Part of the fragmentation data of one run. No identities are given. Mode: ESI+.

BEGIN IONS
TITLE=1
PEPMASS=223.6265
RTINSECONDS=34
104.0530 100
84.0813 59
129.1043 37
147.1136 31
175.0936 29
130.0706 26
200.1242 13
131.0714 13
141.1017 12
169.0950 12
148.1157 11
127.0884 10
203.0836 9
178.0912 7
END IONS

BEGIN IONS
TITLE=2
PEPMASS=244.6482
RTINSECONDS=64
217.1336 100
147.1140 91
84.0806 89
120.0829 63
226.1572 54
129.0997 49
147.0785 32
130.0844 30
229.1006 22
227.1385 18
228.1233 18
121.0803 17
243.1401 17
103.0537 16
END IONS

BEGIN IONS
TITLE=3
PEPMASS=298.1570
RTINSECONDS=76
84.0804 100
129.1021 51
244.1638 45
120.0798 34
147.1116 33
203.0948 17
178.0840 16
217.1362 14
181.1355 12
226.1599 11
181.0918 10
130.0849 9
206.1111 9
187.1062 9
END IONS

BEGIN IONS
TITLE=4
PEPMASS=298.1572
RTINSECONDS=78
84.0805 100
120.0814 75
244.1651 37
129.1017 35
271.1494 35
147.1103 33
240.1339 23
130.0859 17
217.1302 16
279.1616 15
195.0743 15
181.1339 12
203.0881 11
213.1210 11
END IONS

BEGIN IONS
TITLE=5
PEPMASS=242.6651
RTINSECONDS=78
225.1216 100
197.1270 46
86.0974 44
84.0440 12
169.1330 10
87.0942 9
91.0508 7
175.0853 7
203.0714 6
226.1286 6
128.0701 6
195.1136 5
114.0368 5
141.1020 5
END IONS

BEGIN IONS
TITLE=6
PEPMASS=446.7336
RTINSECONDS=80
446.7356 100
84.0814 87
244.1662 51
129.1030 25
120.0833 20
438.2179 19
203.1017 17
240.1326 16
316.1409 15
415.2402 15
104.0518 15
226.1528 15
167.0797 14
264.1334 14
END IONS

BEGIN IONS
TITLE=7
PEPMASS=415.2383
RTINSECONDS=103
219.1120 100
316.1875 49
237.1218 33
86.0967 29
197.1298 26
183.1512 22
211.1493 19
310.2126 14
220.1160 12
185.1677 10
317.1868 10
169.1332 8
177.0564 7
136.0714 7
END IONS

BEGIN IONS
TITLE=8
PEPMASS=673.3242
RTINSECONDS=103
317.1026 100
495.2116 45
299.0906 33
477.2024 32
289.1086 24
235.0847 21
318.1089 16
304.1037 15
84.9610 13
496.2180 11
478.2087 11
322.1130 10
281.0814 10
271.1002 9
END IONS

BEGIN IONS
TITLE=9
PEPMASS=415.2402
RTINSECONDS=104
219.1125 100
316.1882 65
197.1301 44
211.1461 36
183.1484 33
237.1217 31
310.2124 18
86.0982 13
120.0799 12
169.1341 12
298.1777 12
110.0732 11
213.1611 11
220.1115 10
END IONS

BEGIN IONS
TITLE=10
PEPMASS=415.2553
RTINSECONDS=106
316.1872 100
415.2591 92
197.1288 56
183.1519 38
86.0970 33
310.2139 31
317.1869 15
219.1362 14
169.1314 14
211.1471 12
213.1586 11
315.9842 11
211.1012 10
237.1212 8
END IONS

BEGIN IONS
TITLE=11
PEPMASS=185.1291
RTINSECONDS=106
185.1303 100
86.0968 25
114.0908 22
86.0582 18
157.1414 14
140.1051 13
156.1245 12
149.0453 12
112.1101 10
137.9711 10
127.9742 10
161.9763 10
87.0986 10
170.0294 9
END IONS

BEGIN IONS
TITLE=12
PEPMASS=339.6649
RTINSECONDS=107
322.1166 100
235.0822 43
147.0792 40
84.0828 35
227.0994 33
244.1310 31
86.0953 31
165.0777 26
193.0724 18
167.1196 16
315.0592 15
235.0525 15
304.0962 15
84.0422 14
END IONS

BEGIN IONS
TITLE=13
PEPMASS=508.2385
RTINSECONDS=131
508.2401 100
110.0686 49
227.1092 19
419.1950 10
86.0937 8
391.2004 8
141.0996 7
437.1996 6
120.0776 6
420.1991 5
169.0942 5
111.0715 4
490.2337 4
157.0944 3
END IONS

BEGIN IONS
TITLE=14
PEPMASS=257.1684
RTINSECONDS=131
116.0672 100
129.0987 76
84.0790 72
86.0945 45
186.1188 42
120.0770 23
110.0673 11
117.0729 10
186.1457 10
141.0968 9
209.0915 9
168.1073 8
139.0861 8
166.0550 7
END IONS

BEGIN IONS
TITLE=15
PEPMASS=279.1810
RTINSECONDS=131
129.0967 100
116.0678 98
84.0787 74
86.0952 59
120.0764 29
212.1347 16
230.1455 14
195.1085 13
127.0842 13
136.0740 12
256.1607 11
228.1671 11
110.0625 11
197.1565 9
END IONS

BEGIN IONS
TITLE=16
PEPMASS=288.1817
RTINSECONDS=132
86.0933 100
175.1014 26
171.1069 22
118.0819 7
288.1817 6
129.0972 6
143.1127 5
87.0964 4
120.0765 2
END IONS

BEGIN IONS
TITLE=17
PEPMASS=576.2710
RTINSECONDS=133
314.1553 100
576.2678 49
217.1091 41
229.1434 33
110.0658 32
266.1104 28
419.6975 26
155.0852 24
350.1206 23
235.1079 22
428.1919 21
331.1447 20
120.0424 19
376.1705 17
END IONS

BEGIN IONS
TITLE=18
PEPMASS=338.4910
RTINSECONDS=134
244.1497 100
110.0638 99
84.0749 45
129.0940 28
147.1024 23
217.1194 20
120.0723 18
226.1142 18
274.1359 15
240.1104 15
130.0783 13
298.1359 12
312.1307 12
104.0454 11
END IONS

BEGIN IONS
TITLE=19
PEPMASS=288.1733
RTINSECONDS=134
86.0905 100
175.0966 22
171.1023 22
129.0933 15
118.0788 10
143.1086 7
120.0725 6
288.1726 5
87.0938 4
157.0871 3
130.0559 3
84.0379 3
217.1194 2
84.0758 2
END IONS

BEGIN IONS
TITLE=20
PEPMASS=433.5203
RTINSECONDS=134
388.1432 100
217.1039 41
110.0641 31
101.0643 31
221.0888 24
86.0905 21
285.0810 20
314.1505 15
389.1425 15
84.0387 15
193.0936 12
235.1053 10
84.0751 10
204.0648 10
END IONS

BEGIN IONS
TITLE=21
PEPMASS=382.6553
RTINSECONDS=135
244.1465 100
167.0684 44
196.0456 33
341.6535 32
195.0615 28
217.1152 28
259.0546 24
84.0375 23
102.0465 18
147.1007 17
185.0775 15
84.0737 15
110.0618 14
213.0702 13
END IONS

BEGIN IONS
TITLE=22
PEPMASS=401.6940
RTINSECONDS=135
244.1095 100
136.0646 59
84.0739 44
147.0655 34
129.0918 30
299.1845 24
227.0852 20
338.8195 18
130.0390 13
396.2274 12
245.1115 12
261.1023 11
181.1201 10
84.0374 8
END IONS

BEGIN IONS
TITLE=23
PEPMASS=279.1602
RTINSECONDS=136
116.0596 100
129.0900 60
84.0727 35
230.1282 34
86.0882 25
256.1405 10
117.0617 5
84.0364 5
183.1314 5
185.1474 5
208.1406 5
212.1198 5
231.1322 3
130.0949 3
END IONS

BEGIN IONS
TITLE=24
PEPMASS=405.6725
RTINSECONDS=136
136.0629 100
244.1062 40
129.0902 14
147.0631 13
181.0802 12
147.0302 12
119.0373 10
91.0457 10
391.1613 9
84.0728 8
120.0695 8
137.0667 7
84.0355 6
245.1065 6
END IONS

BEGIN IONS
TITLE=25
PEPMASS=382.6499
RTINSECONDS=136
244.1421 100
110.0610 86
167.0665 52
84.0366 40
363.1443 35
217.1093 31
102.0448 31
84.0726 26
155.0783 26
259.0500 26
195.0578 25
147.0982 25
266.0986 23
196.0437 23
END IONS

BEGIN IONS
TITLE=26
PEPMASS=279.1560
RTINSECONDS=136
116.0581 100
129.0882 62
84.0710 37
230.1249 28
86.0872 27
117.0613 9
256.1364 7
185.1424 6
183.1280 6
208.1356 6
210.1375 6
84.0333 5
110.0564 5
130.0928 4
END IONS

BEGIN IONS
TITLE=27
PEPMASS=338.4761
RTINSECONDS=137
110.0593 100
244.1390 87
84.0715 44
120.0668 34
129.0881 31
147.0960 23
86.0870 22
226.1040 19
130.0735 17
217.1076 15
312.1193 14
266.1320 14
298.1218 13
240.1012 12
END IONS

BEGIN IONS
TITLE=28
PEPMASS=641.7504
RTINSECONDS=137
314.1365 100
641.7505 54
217.0947 46
269.0764 45
397.1209 24
485.1855 19
235.0932 18
110.0594 18
266.0969 14
315.1395 14
533.7062 13
363.1383 13
166.0426 13
252.0510 11
END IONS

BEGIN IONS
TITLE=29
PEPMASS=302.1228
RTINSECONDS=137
197.1030 100
244.0995 81
136.0586 73
84.0341 68
130.0334 67
227.0744 40
169.1121 39
147.0591 34
233.0972 33
261.0912 22
215.1030 16
110.0573 16
98.0478 14
137.0621 13
END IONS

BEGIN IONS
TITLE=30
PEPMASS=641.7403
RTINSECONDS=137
314.1318 100
641.7410 45
217.0912 36
269.0734 36
397.1165 20
485.1799 18
315.1360 16
235.0899 16
533.6985 14
166.0407 13
110.0565 10
534.2012 10
266.0906 9
252.0500 9
END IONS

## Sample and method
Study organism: Escherichia coli
Acquired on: maXis 4G
Extract: solid-phase extraction, methanol eluate
Medium: tryptic soy broth
Material: culture supernatant
Data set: AMG Bloom Attack
Keywords: bacteria, cultures, bloom
